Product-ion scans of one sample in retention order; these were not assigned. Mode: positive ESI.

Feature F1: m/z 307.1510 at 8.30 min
BEGIN PEAKS
183.087 = 25
192.086 = 11
194.093 = 14
195.094 = 122
209.108 = 1000
210.115 = 839
211.120 = 110
249.135 = 34
249.148 = 16
267.179 = 16
END PEAKS

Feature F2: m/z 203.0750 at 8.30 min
BEGIN PEAKS
73.034 = 43
91.054 = 221
115.048 = 32
116.058 = 50
116.066 = 83
117.067 = 34
129.072 = 77
131.085 = 1000
132.090 = 106
142.077 = 58
END PEAKS

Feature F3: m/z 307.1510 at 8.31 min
BEGIN PEAKS
95.084 = 14
183.098 = 21
195.093 = 141
208.221 = 20
209.109 = 1000
210.115 = 796
211.120 = 61
211.130 = 20
249.135 = 54
261.208 = 15
END PEAKS

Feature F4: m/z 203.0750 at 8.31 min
BEGIN PEAKS
91.052 = 171
91.059 = 155
116.061 = 50
116.068 = 29
119.021 = 29
129.069 = 109
129.076 = 30
130.082 = 29
131.085 = 1000
132.090 = 62
END PEAKS

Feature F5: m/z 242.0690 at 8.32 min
BEGIN PEAKS
95.088 = 40
151.020 = 36
172.081 = 64
185.122 = 256
186.097 = 58
200.067 = 39
200.116 = 36
214.071 = 230
227.078 = 1000
228.081 = 129
END PEAKS

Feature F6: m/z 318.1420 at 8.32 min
BEGIN PEAKS
67.061 = 62
134.097 = 51
231.198 = 42
244.103 = 46
256.097 = 214
256.114 = 140
257.112 = 1000
287.112 = 47
300.272 = 151
300.284 = 40
END PEAKS

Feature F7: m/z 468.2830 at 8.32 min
BEGIN PEAKS
104.105 = 303
104.113 = 357
184.076 = 1000
255.084 = 98
265.091 = 84
341.137 = 105
356.156 = 135
406.177 = 94
427.189 = 182
450.306 = 125
END PEAKS

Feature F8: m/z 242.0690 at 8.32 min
BEGIN PEAKS
81.076 = 97
185.122 = 168
186.099 = 210
186.130 = 86
198.129 = 77
199.131 = 80
200.105 = 83
214.070 = 141
216.079 = 92
227.078 = 1000
END PEAKS

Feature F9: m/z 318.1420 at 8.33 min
BEGIN PEAKS
107.090 = 70
230.095 = 83
256.087 = 64
256.099 = 265
257.110 = 1000
259.079 = 78
261.111 = 47
300.264 = 44
300.280 = 135
304.116 = 49
END PEAKS

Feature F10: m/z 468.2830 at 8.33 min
BEGIN PEAKS
104.113 = 589
124.999 = 165
162.044 = 161
184.072 = 1000
184.082 = 741
243.107 = 183
250.120 = 140
277.107 = 237
304.055 = 129
328.143 = 136
END PEAKS

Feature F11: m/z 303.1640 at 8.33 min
BEGIN PEAKS
162.098 = 550
170.116 = 538
184.083 = 538
204.165 = 593
212.240 = 537
216.182 = 747
230.196 = 638
246.127 = 668
262.276 = 1000
288.090 = 670
END PEAKS

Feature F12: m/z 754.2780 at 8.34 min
BEGIN PEAKS
160.078 = 364
429.118 = 367
430.126 = 125
448.144 = 54
460.140 = 167
461.143 = 608
462.144 = 58
594.208 = 1000
595.212 = 345
754.287 = 154
END PEAKS

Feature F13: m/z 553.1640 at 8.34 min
BEGIN PEAKS
105.079 = 299
136.087 = 287
305.142 = 305
353.231 = 371
365.147 = 341
375.125 = 305
399.159 = 293
467.193 = 365
495.185 = 323
509.200 = 1000
END PEAKS

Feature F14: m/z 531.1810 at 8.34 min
BEGIN PEAKS
135.077 = 333
135.085 = 276
281.080 = 1000
281.094 = 237
331.136 = 214
375.121 = 680
376.136 = 122
419.141 = 525
419.157 = 532
420.155 = 416
END PEAKS

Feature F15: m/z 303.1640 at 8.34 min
BEGIN PEAKS
98.103 = 723
109.104 = 458
149.126 = 397
162.128 = 1000
218.187 = 638
230.197 = 446
233.212 = 470
247.106 = 409
286.267 = 747
287.103 = 807
END PEAKS

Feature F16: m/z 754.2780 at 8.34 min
BEGIN PEAKS
160.076 = 341
429.117 = 392
430.125 = 103
448.149 = 42
460.138 = 210
461.143 = 699
462.147 = 111
594.209 = 1000
595.214 = 337
754.288 = 291
END PEAKS

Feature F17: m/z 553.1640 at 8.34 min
BEGIN PEAKS
135.080 = 466
160.077 = 660
172.119 = 515
176.085 = 602
210.157 = 1000
240.132 = 427
381.200 = 485
391.193 = 767
432.842 = 602
460.094 = 660
END PEAKS

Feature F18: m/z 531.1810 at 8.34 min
BEGIN PEAKS
135.080 = 307
160.078 = 264
281.079 = 630
331.131 = 211
375.121 = 802
376.125 = 133
391.169 = 108
419.154 = 1000
420.151 = 111
430.218 = 100
END PEAKS

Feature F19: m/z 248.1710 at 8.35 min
BEGIN PEAKS
95.094 = 346
109.105 = 493
132.052 = 520
133.101 = 1000
147.124 = 346
148.027 = 575
161.134 = 646
189.169 = 583
221.114 = 497
233.129 = 449
END PEAKS

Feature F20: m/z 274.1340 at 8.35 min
BEGIN PEAKS
117.072 = 559
216.083 = 387
216.092 = 465
217.084 = 302
217.098 = 298
230.110 = 670
233.149 = 294
243.094 = 1000
247.091 = 339
256.099 = 316
END PEAKS

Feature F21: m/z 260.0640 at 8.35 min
BEGIN PEAKS
159.119 = 193
205.086 = 200
217.102 = 226
218.102 = 181
230.070 = 193
231.095 = 1000
231.124 = 262
232.093 = 375
242.112 = 235
245.084 = 212
END PEAKS

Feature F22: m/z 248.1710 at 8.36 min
BEGIN PEAKS
97.973 = 707
112.071 = 741
115.060 = 1000
191.179 = 707
206.101 = 776
220.103 = 828
232.122 = 948
233.114 = 707
235.115 = 655
246.144 = 845
END PEAKS

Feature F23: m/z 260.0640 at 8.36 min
BEGIN PEAKS
105.068 = 245
117.054 = 344
133.105 = 213
143.097 = 184
160.132 = 197
177.071 = 238
202.138 = 230
231.093 = 1000
232.089 = 316
244.095 = 266
END PEAKS

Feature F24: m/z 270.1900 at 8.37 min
BEGIN PEAKS
184.115 = 173
198.131 = 708
199.136 = 674
212.147 = 306
227.171 = 214
237.155 = 308
240.181 = 150
241.186 = 149
252.177 = 1000
253.178 = 304
END PEAKS

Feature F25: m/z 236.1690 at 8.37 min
BEGIN PEAKS
121.102 = 49
194.097 = 42
206.097 = 83
207.104 = 102
208.109 = 105
220.112 = 68
221.120 = 1000
221.130 = 290
222.123 = 204
236.166 = 51
END PEAKS

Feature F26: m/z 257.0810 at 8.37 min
BEGIN PEAKS
122.047 = 754
199.133 = 589
200.137 = 385
211.057 = 391
214.119 = 424
215.132 = 679
230.092 = 417
239.160 = 475
239.173 = 1000
243.120 = 546
END PEAKS

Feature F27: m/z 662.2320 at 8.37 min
BEGIN PEAKS
160.073 = 218
215.095 = 301
231.113 = 157
265.110 = 1000
471.170 = 518
471.184 = 146
472.161 = 162
472.171 = 344
627.215 = 364
628.211 = 202
END PEAKS

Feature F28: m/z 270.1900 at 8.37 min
BEGIN PEAKS
184.114 = 159
198.132 = 645
199.134 = 393
199.144 = 246
212.145 = 227
213.153 = 230
237.153 = 231
241.186 = 154
252.176 = 1000
253.179 = 196
END PEAKS

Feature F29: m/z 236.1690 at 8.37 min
BEGIN PEAKS
193.092 = 38
194.078 = 35
206.098 = 105
207.103 = 109
207.115 = 51
208.114 = 263
220.112 = 48
221.121 = 1000
222.125 = 152
222.132 = 65
END PEAKS

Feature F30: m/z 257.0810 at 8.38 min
BEGIN PEAKS
83.096 = 520
97.107 = 573
185.115 = 607
186.135 = 475
201.108 = 1000
214.152 = 527
215.130 = 747
227.131 = 671
239.158 = 473
255.095 = 520
END PEAKS

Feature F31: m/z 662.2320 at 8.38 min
BEGIN PEAKS
160.089 = 307
215.092 = 589
247.106 = 516
265.104 = 1000
265.119 = 621
421.152 = 293
471.169 = 708
472.171 = 367
541.188 = 324
627.215 = 438
END PEAKS

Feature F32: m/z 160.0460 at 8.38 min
BEGIN PEAKS
89.039 = 320
90.049 = 153
102.045 = 289
117.055 = 1000
117.064 = 507
128.045 = 137
128.054 = 121
129.057 = 527
129.065 = 177
145.057 = 284
END PEAKS

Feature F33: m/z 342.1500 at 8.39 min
BEGIN PEAKS
91.062 = 317
105.041 = 271
173.063 = 381
209.139 = 327
238.076 = 275
282.272 = 1000
282.282 = 511
314.146 = 275
324.199 = 243
324.264 = 383
END PEAKS

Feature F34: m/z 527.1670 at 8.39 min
BEGIN PEAKS
160.073 = 110
251.113 = 90
286.117 = 90
384.180 = 124
430.124 = 115
487.219 = 112
492.229 = 103
496.168 = 1000
496.191 = 536
497.184 = 547
END PEAKS

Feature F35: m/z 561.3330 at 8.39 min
BEGIN PEAKS
149.017 = 335
149.024 = 587
160.073 = 783
211.047 = 678
211.055 = 1000
242.069 = 643
316.166 = 293
499.179 = 391
500.196 = 423
503.272 = 351
END PEAKS

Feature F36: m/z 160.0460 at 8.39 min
BEGIN PEAKS
89.041 = 196
90.047 = 216
102.048 = 176
117.058 = 1000
118.061 = 128
128.050 = 180
129.056 = 281
129.063 = 133
144.046 = 95
145.052 = 134
END PEAKS

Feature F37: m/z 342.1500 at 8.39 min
BEGIN PEAKS
105.034 = 359
170.116 = 258
173.059 = 367
173.066 = 258
209.145 = 411
243.089 = 311
244.216 = 307
282.271 = 183
282.283 = 1000
282.294 = 357
END PEAKS

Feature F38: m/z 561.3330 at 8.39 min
BEGIN PEAKS
149.028 = 343
168.047 = 168
211.053 = 606
212.053 = 140
242.071 = 280
499.168 = 174
500.173 = 217
521.732 = 139
530.275 = 106
561.340 = 1000
END PEAKS

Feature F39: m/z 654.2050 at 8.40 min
BEGIN PEAKS
149.027 = 322
207.067 = 1000
265.108 = 661
266.114 = 115
413.124 = 371
471.158 = 149
471.177 = 157
619.177 = 413
619.197 = 210
620.188 = 169
END PEAKS

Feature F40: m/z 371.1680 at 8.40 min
BEGIN PEAKS
95.088 = 416
123.121 = 572
126.129 = 425
209.116 = 532
238.185 = 451
266.204 = 486
294.245 = 729
325.212 = 451
330.226 = 408
335.228 = 1000
END PEAKS

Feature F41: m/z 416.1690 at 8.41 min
BEGIN PEAKS
242.091 = 198
243.106 = 363
274.109 = 1000
305.124 = 186
305.136 = 288
305.147 = 192
359.224 = 206
385.128 = 185
385.147 = 171
398.126 = 195
END PEAKS

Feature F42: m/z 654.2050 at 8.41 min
BEGIN PEAKS
149.023 = 218
207.065 = 1000
208.074 = 77
265.108 = 774
266.108 = 78
413.126 = 342
414.132 = 60
471.166 = 275
619.187 = 499
620.195 = 158
END PEAKS

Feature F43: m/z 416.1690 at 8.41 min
BEGIN PEAKS
243.096 = 848
244.096 = 358
274.099 = 387
274.112 = 582
274.125 = 736
275.118 = 385
359.223 = 659
370.188 = 1000
371.126 = 765
374.127 = 352
END PEAKS

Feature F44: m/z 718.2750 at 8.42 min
BEGIN PEAKS
361.183 = 10
412.154 = 39
429.133 = 17
527.191 = 238
528.202 = 70
558.209 = 1000
559.212 = 326
604.264 = 16
END PEAKS

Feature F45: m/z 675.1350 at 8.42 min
BEGIN PEAKS
160.074 = 504
160.084 = 400
184.076 = 223
245.027 = 282
265.110 = 320
408.215 = 330
503.184 = 257
537.102 = 223
618.287 = 257
675.138 = 1000
END PEAKS

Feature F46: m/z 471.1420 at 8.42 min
BEGIN PEAKS
149.028 = 691
189.056 = 1000
189.064 = 492
207.064 = 498
207.074 = 195
218.144 = 216
243.152 = 229
297.042 = 852
339.093 = 392
355.082 = 330
END PEAKS

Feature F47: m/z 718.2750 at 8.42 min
BEGIN PEAKS
188.081 = 11
412.152 = 35
429.121 = 20
460.137 = 13
527.192 = 229
528.185 = 27
528.206 = 22
558.207 = 1000
559.207 = 343
END PEAKS

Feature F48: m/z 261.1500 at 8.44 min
BEGIN PEAKS
91.053 = 1000
92.063 = 703
133.065 = 527
204.081 = 637
219.116 = 814
233.115 = 956
233.134 = 758
243.094 = 736
246.123 = 692
247.133 = 659
END PEAKS

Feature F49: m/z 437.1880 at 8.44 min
BEGIN PEAKS
149.028 = 815
196.220 = 777
250.191 = 704
270.189 = 722
292.184 = 667
336.080 = 722
355.291 = 1000
374.306 = 722
414.779 = 815
419.248 = 667
END PEAKS

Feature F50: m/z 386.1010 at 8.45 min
BEGIN PEAKS
341.108 = 1000
342.112 = 257
358.129 = 243
358.144 = 240
359.138 = 171
368.119 = 274
368.136 = 132
369.091 = 71
369.112 = 263
370.109 = 121
END PEAKS

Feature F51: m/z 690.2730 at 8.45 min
BEGIN PEAKS
160.079 = 29
384.153 = 30
499.192 = 252
500.185 = 28
500.201 = 53
530.210 = 1000
531.214 = 310
END PEAKS

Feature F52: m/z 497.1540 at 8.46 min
BEGIN PEAKS
86.109 = 289
104.115 = 165
110.043 = 255
123.120 = 196
160.081 = 242
210.081 = 501
210.090 = 1000
270.109 = 211
397.707 = 186
465.231 = 292
END PEAKS

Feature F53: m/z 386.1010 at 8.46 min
BEGIN PEAKS
341.109 = 1000
342.113 = 149
343.120 = 64
358.136 = 326
359.144 = 86
368.114 = 203
369.094 = 69
369.108 = 103
369.123 = 88
384.113 = 86
END PEAKS

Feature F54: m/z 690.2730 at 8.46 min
BEGIN PEAKS
160.079 = 14
384.154 = 25
499.193 = 310
500.191 = 37
500.211 = 41
530.211 = 1000
531.214 = 362
532.219 = 12
END PEAKS

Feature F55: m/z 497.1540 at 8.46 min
BEGIN PEAKS
110.034 = 263
160.075 = 386
210.081 = 337
210.091 = 1000
220.046 = 307
222.081 = 263
307.180 = 237
309.141 = 259
350.173 = 448
423.224 = 342
END PEAKS

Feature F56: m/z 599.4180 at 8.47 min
BEGIN PEAKS
101.098 = 120
117.086 = 417
117.092 = 1000
130.068 = 174
160.073 = 162
160.082 = 249
175.131 = 240
175.140 = 172
226.908 = 109
331.180 = 159
END PEAKS

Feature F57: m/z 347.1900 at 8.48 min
BEGIN PEAKS
109.110 = 168
131.089 = 230
162.006 = 280
171.117 = 291
247.098 = 249
247.111 = 792
250.133 = 218
256.255 = 694
289.174 = 323
347.187 = 1000
END PEAKS

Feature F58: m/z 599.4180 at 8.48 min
BEGIN PEAKS
59.050 = 170
117.086 = 205
117.093 = 1000
160.077 = 243
175.131 = 283
184.076 = 152
300.089 = 337
311.135 = 157
358.065 = 183
519.254 = 354
END PEAKS

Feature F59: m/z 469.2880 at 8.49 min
BEGIN PEAKS
136.917 = 34
153.050 = 39
171.063 = 55
259.115 = 1000
259.137 = 37
260.118 = 53
305.113 = 979
306.114 = 71
306.123 = 82
451.218 = 55
END PEAKS

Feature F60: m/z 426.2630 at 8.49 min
BEGIN PEAKS
136.923 = 589
194.162 = 205
215.088 = 385
225.152 = 139
280.098 = 141
297.113 = 112
301.232 = 112
305.099 = 156
305.116 = 1000
356.177 = 112
END PEAKS

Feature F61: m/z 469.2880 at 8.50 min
BEGIN PEAKS
136.920 = 85
136.927 = 75
171.069 = 71
259.115 = 904
259.129 = 182
261.128 = 57
304.197 = 57
305.108 = 1000
305.123 = 293
306.115 = 143
END PEAKS

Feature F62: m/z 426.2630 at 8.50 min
BEGIN PEAKS
100.118 = 166
136.925 = 603
198.105 = 54
215.092 = 163
288.141 = 72
295.254 = 144
305.111 = 1000
324.198 = 61
336.120 = 56
385.151 = 61
END PEAKS

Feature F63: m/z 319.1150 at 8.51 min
BEGIN PEAKS
230.090 = 23
230.098 = 21
231.107 = 19
255.091 = 30
255.110 = 20
256.101 = 264
257.107 = 1000
258.112 = 171
272.096 = 22
289.129 = 27
END PEAKS

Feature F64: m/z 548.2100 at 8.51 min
BEGIN PEAKS
130.070 = 125
135.079 = 214
160.081 = 128
241.123 = 190
248.095 = 244
261.109 = 195
275.086 = 123
345.188 = 127
389.176 = 1000
499.204 = 153
END PEAKS

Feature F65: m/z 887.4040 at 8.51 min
BEGIN PEAKS
160.073 = 40
311.125 = 27
339.260 = 33
599.264 = 339
600.267 = 167
600.287 = 63
713.243 = 53
746.324 = 32
762.418 = 31
887.400 = 1000
END PEAKS

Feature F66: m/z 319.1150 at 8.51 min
BEGIN PEAKS
172.076 = 16
198.091 = 17
205.130 = 17
230.092 = 14
255.094 = 15
256.101 = 260
257.109 = 1000
258.112 = 204
273.100 = 24
274.110 = 14
END PEAKS

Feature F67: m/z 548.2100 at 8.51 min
BEGIN PEAKS
160.077 = 195
241.117 = 191
248.177 = 277
354.150 = 277
389.175 = 1000
389.323 = 248
390.177 = 361
461.330 = 175
517.283 = 175
518.201 = 185
END PEAKS

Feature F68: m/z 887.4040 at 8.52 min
BEGIN PEAKS
145.056 = 69
289.129 = 64
294.226 = 62
311.122 = 90
415.120 = 119
599.264 = 415
599.283 = 234
600.276 = 54
601.254 = 56
887.409 = 1000
END PEAKS

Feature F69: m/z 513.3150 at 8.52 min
BEGIN PEAKS
130.066 = 66
218.079 = 92
221.118 = 101
223.061 = 93
280.137 = 73
303.143 = 1000
304.151 = 100
305.161 = 65
396.147 = 86
451.172 = 90
END PEAKS

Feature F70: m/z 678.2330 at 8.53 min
BEGIN PEAKS
409.155 = 825
409.172 = 273
410.166 = 1000
440.185 = 442
584.189 = 384
585.194 = 506
586.184 = 495
586.205 = 440
587.202 = 329
616.205 = 933
END PEAKS

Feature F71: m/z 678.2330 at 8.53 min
BEGIN PEAKS
160.080 = 261
408.153 = 268
409.157 = 907
410.160 = 773
410.181 = 205
585.185 = 433
586.194 = 1000
616.204 = 848
616.234 = 234
617.216 = 341
END PEAKS

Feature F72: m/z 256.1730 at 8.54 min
BEGIN PEAKS
171.106 = 742
172.111 = 717
185.122 = 1000
198.131 = 362
199.137 = 540
200.105 = 562
200.115 = 781
213.151 = 352
214.128 = 643
241.091 = 364
END PEAKS

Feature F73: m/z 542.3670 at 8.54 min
BEGIN PEAKS
101.057 = 732
101.063 = 1000
108.082 = 152
117.093 = 238
187.070 = 145
382.205 = 183
409.277 = 150
443.329 = 204
512.160 = 143
542.364 = 229
END PEAKS

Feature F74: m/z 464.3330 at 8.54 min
BEGIN PEAKS
107.087 = 234
121.099 = 170
133.084 = 238
133.097 = 170
135.119 = 1000
149.147 = 141
191.181 = 224
239.154 = 274
277.194 = 159
296.263 = 240
END PEAKS

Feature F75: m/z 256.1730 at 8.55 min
BEGIN PEAKS
171.105 = 715
172.114 = 539
185.116 = 389
185.128 = 433
198.132 = 412
200.104 = 1000
212.145 = 432
214.123 = 720
226.157 = 575
227.161 = 385
END PEAKS

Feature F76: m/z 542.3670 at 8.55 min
BEGIN PEAKS
101.060 = 1000
102.065 = 69
117.093 = 66
118.100 = 86
161.136 = 75
302.127 = 95
332.679 = 113
355.095 = 71
383.166 = 68
480.114 = 62
END PEAKS

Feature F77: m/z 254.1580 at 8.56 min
BEGIN PEAKS
185.122 = 435
196.113 = 587
199.104 = 391
210.128 = 961
211.098 = 378
211.108 = 390
224.147 = 1000
225.113 = 491
225.154 = 766
254.155 = 367
END PEAKS

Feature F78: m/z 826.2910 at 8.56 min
BEGIN PEAKS
589.162 = 61
602.229 = 80
759.904 = 59
764.252 = 98
765.276 = 133
795.274 = 1000
795.317 = 118
796.255 = 159
796.278 = 264
826.293 = 503
END PEAKS

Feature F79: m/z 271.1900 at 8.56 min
BEGIN PEAKS
170.106 = 235
186.123 = 247
214.155 = 454
227.167 = 215
238.155 = 219
239.094 = 235
242.190 = 380
243.093 = 1000
251.171 = 232
253.188 = 264
END PEAKS

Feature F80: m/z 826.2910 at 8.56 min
BEGIN PEAKS
160.077 = 205
737.697 = 158
739.372 = 95
764.271 = 143
795.268 = 1000
795.297 = 642
796.269 = 557
796.300 = 393
802.325 = 103
826.279 = 654
END PEAKS

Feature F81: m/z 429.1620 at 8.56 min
BEGIN PEAKS
141.062 = 770
145.104 = 590
210.090 = 590
265.096 = 639
296.295 = 922
305.116 = 590
370.132 = 1000
371.149 = 786
381.129 = 705
387.142 = 606
END PEAKS

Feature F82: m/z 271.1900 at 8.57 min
BEGIN PEAKS
145.102 = 142
155.098 = 117
159.117 = 210
160.119 = 175
184.126 = 120
186.131 = 186
215.167 = 259
216.083 = 151
243.095 = 1000
253.176 = 277
END PEAKS

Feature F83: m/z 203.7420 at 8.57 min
BEGIN PEAKS
91.051 = 375
93.073 = 677
145.068 = 344
146.058 = 479
147.106 = 510
161.084 = 365
172.087 = 927
174.125 = 385
176.058 = 375
202.071 = 1000
END PEAKS

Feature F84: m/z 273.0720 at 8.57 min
BEGIN PEAKS
130.066 = 167
217.095 = 270
218.102 = 343
243.092 = 280
244.090 = 245
244.104 = 197
245.107 = 716
255.092 = 943
256.101 = 1000
257.105 = 209
END PEAKS

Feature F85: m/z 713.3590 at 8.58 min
BEGIN PEAKS
130.075 = 340
160.074 = 1000
160.085 = 662
211.061 = 497
247.009 = 252
288.126 = 291
424.120 = 305
626.246 = 324
669.271 = 443
683.288 = 411
END PEAKS

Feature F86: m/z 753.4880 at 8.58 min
BEGIN PEAKS
160.078 = 33
476.211 = 14
529.928 = 13
561.341 = 18
720.749 = 15
722.221 = 14
722.266 = 14
724.164 = 16
737.262 = 14
753.493 = 1000
END PEAKS

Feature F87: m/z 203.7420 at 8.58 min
BEGIN PEAKS
91.049 = 421
117.078 = 568
127.058 = 474
128.059 = 383
130.068 = 463
143.090 = 410
163.055 = 410
164.054 = 1000
177.069 = 518
202.062 = 684
END PEAKS

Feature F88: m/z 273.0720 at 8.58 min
BEGIN PEAKS
128.050 = 155
217.088 = 334
218.098 = 291
243.094 = 252
244.098 = 760
245.108 = 917
255.091 = 1000
255.109 = 151
256.100 = 867
257.103 = 170
END PEAKS

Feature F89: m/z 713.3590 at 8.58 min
BEGIN PEAKS
160.073 = 908
195.149 = 323
442.956 = 315
488.203 = 323
544.284 = 323
568.813 = 523
617.330 = 1000
666.334 = 462
667.368 = 385
680.318 = 477
END PEAKS

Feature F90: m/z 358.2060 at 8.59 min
BEGIN PEAKS
165.006 = 277
219.176 = 903
249.114 = 358
253.200 = 456
256.177 = 333
283.288 = 277
284.100 = 333
302.186 = 317
317.215 = 1000
318.214 = 309
END PEAKS

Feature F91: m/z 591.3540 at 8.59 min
BEGIN PEAKS
130.066 = 765
156.107 = 609
160.087 = 992
237.037 = 1000
290.182 = 422
353.163 = 344
364.188 = 820
375.187 = 469
427.225 = 453
430.804 = 336
END PEAKS

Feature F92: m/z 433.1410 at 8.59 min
BEGIN PEAKS
145.074 = 19
244.026 = 19
258.110 = 21
373.144 = 1000
374.152 = 984
375.157 = 204
390.152 = 38
401.140 = 66
402.154 = 45
405.171 = 22
END PEAKS

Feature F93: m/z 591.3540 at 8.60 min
BEGIN PEAKS
123.089 = 494
160.068 = 557
184.075 = 531
293.177 = 494
386.162 = 855
387.144 = 555
431.146 = 593
498.258 = 469
519.889 = 494
532.185 = 1000
END PEAKS

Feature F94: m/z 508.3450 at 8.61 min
BEGIN PEAKS
133.087 = 262
135.118 = 1000
151.100 = 258
191.179 = 448
239.155 = 249
288.134 = 418
298.864 = 231
445.761 = 298
449.252 = 244
508.343 = 476
END PEAKS

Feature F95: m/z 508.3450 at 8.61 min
BEGIN PEAKS
119.086 = 720
135.116 = 708
151.098 = 976
160.078 = 1000
195.125 = 793
335.222 = 659
403.219 = 951
418.202 = 780
445.167 = 634
450.303 = 768
END PEAKS

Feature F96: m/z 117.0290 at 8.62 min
BEGIN PEAKS
58.064 = 57
76.035 = 11
77.038 = 47
77.048 = 17
78.041 = 20
89.039 = 1000
90.047 = 433
91.047 = 37
91.056 = 11
115.057 = 21
END PEAKS

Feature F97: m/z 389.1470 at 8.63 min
BEGIN PEAKS
107.051 = 98
135.080 = 1000
196.085 = 85
196.093 = 271
241.135 = 62
251.139 = 126
317.146 = 94
345.187 = 337
345.202 = 111
346.191 = 146
END PEAKS

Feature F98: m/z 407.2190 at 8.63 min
BEGIN PEAKS
160.081 = 438
257.112 = 393
261.117 = 384
315.155 = 339
322.131 = 393
325.155 = 393
335.159 = 831
336.158 = 1000
344.278 = 348
392.158 = 339
END PEAKS

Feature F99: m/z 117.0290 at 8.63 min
BEGIN PEAKS
51.025 = 26
58.068 = 39
64.035 = 17
76.012 = 11
77.037 = 46
89.039 = 1000
90.045 = 333
90.052 = 90
91.050 = 43
91.055 = 25
END PEAKS

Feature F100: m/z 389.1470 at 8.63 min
BEGIN PEAKS
107.051 = 435
119.053 = 219
135.079 = 1000
135.088 = 314
196.089 = 291
211.112 = 139
345.177 = 296
345.188 = 408
346.184 = 280
346.197 = 174
END PEAKS

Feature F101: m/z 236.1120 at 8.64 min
BEGIN PEAKS
108.959 = 27
117.071 = 44
179.089 = 29
206.096 = 77
207.107 = 209
208.113 = 149
220.112 = 154
221.120 = 1000
222.118 = 64
222.129 = 47
END PEAKS

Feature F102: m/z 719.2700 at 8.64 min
BEGIN PEAKS
145.055 = 101
160.077 = 1000
160.086 = 221
161.080 = 118
429.117 = 88
460.149 = 51
461.139 = 127
560.216 = 132
664.410 = 94
710.321 = 69
END PEAKS

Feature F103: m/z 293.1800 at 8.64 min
BEGIN PEAKS
107.094 = 204
122.106 = 152
123.094 = 198
133.099 = 156
151.111 = 173
208.123 = 206
234.136 = 157
238.172 = 220
261.079 = 265
276.099 = 1000
END PEAKS

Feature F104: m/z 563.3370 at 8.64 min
BEGIN PEAKS
153.100 = 710
239.134 = 823
348.061 = 645
368.763 = 807
372.153 = 1000
376.163 = 790
448.102 = 774
501.558 = 758
524.850 = 871
553.334 = 645
END PEAKS

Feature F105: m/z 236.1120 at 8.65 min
BEGIN PEAKS
193.090 = 36
206.086 = 37
206.102 = 110
207.103 = 142
208.106 = 32
208.115 = 70
220.106 = 118
220.134 = 68
221.120 = 1000
222.124 = 123
END PEAKS

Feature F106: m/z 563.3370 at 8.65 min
BEGIN PEAKS
160.079 = 625
161.060 = 532
192.108 = 740
203.156 = 667
341.655 = 511
353.236 = 1000
362.136 = 521
385.263 = 636
418.154 = 625
514.221 = 490
END PEAKS

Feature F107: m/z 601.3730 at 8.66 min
BEGIN PEAKS
145.054 = 364
160.072 = 1000
160.084 = 297
259.112 = 279
323.120 = 236
347.217 = 273
407.151 = 321
538.302 = 248
571.781 = 255
572.220 = 388
END PEAKS

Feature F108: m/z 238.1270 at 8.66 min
BEGIN PEAKS
156.136 = 154
182.100 = 203
187.038 = 110
208.114 = 194
209.104 = 102
209.119 = 293
209.127 = 156
222.123 = 241
222.131 = 115
223.136 = 1000
END PEAKS

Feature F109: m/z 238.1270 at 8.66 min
BEGIN PEAKS
83.087 = 271
121.108 = 259
125.091 = 265
196.091 = 482
208.113 = 518
209.091 = 515
209.127 = 721
210.123 = 283
222.127 = 583
223.130 = 1000
END PEAKS

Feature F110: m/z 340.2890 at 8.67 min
BEGIN PEAKS
72.046 = 187
90.052 = 147
112.113 = 1000
112.120 = 318
113.118 = 227
172.133 = 231
213.120 = 205
258.243 = 151
258.257 = 149
259.249 = 160
END PEAKS

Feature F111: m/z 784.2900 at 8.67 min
BEGIN PEAKS
160.076 = 599
432.172 = 72
459.128 = 580
460.129 = 153
490.148 = 168
491.152 = 568
492.167 = 90
624.218 = 1000
625.222 = 409
784.297 = 326
END PEAKS

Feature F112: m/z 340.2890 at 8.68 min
BEGIN PEAKS
112.112 = 1000
155.091 = 299
172.118 = 181
173.135 = 238
242.091 = 204
256.140 = 276
258.250 = 177
286.100 = 196
296.301 = 308
323.231 = 234
END PEAKS

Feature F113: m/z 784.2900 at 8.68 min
BEGIN PEAKS
160.076 = 494
459.128 = 490
460.133 = 119
490.146 = 133
491.154 = 597
492.159 = 88
593.200 = 49
624.218 = 1000
625.222 = 329
784.296 = 367
END PEAKS

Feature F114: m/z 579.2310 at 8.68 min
BEGIN PEAKS
133.087 = 806
177.120 = 706
218.028 = 774
301.073 = 1000
385.172 = 838
385.267 = 957
477.299 = 742
483.133 = 785
486.210 = 688
530.224 = 877
END PEAKS

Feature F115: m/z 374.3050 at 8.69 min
BEGIN PEAKS
105.071 = 426
133.064 = 557
240.260 = 420
240.273 = 1000
241.276 = 294
317.224 = 218
318.080 = 112
334.195 = 116
346.139 = 143
347.153 = 141
END PEAKS

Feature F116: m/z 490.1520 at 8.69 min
BEGIN PEAKS
107.084 = 88
130.073 = 87
133.086 = 69
160.078 = 88
251.087 = 69
299.082 = 1000
300.080 = 165
459.169 = 77
473.274 = 73
473.329 = 102
END PEAKS

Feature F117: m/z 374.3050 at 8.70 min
BEGIN PEAKS
105.070 = 265
133.063 = 640
134.073 = 149
136.078 = 123
218.101 = 69
240.267 = 1000
241.270 = 147
294.104 = 80
317.208 = 76
333.190 = 76
END PEAKS

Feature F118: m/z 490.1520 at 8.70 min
BEGIN PEAKS
71.090 = 207
97.105 = 161
105.071 = 256
299.076 = 1000
299.089 = 535
300.078 = 166
300.087 = 382
349.659 = 210
433.229 = 171
444.354 = 186
END PEAKS

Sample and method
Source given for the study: cover crops
Preparation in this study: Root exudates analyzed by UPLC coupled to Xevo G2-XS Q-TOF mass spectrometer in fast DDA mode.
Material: root exudate
Project: CoverCrop RootExudates LCMS/MS DDA
Tags: cover crops
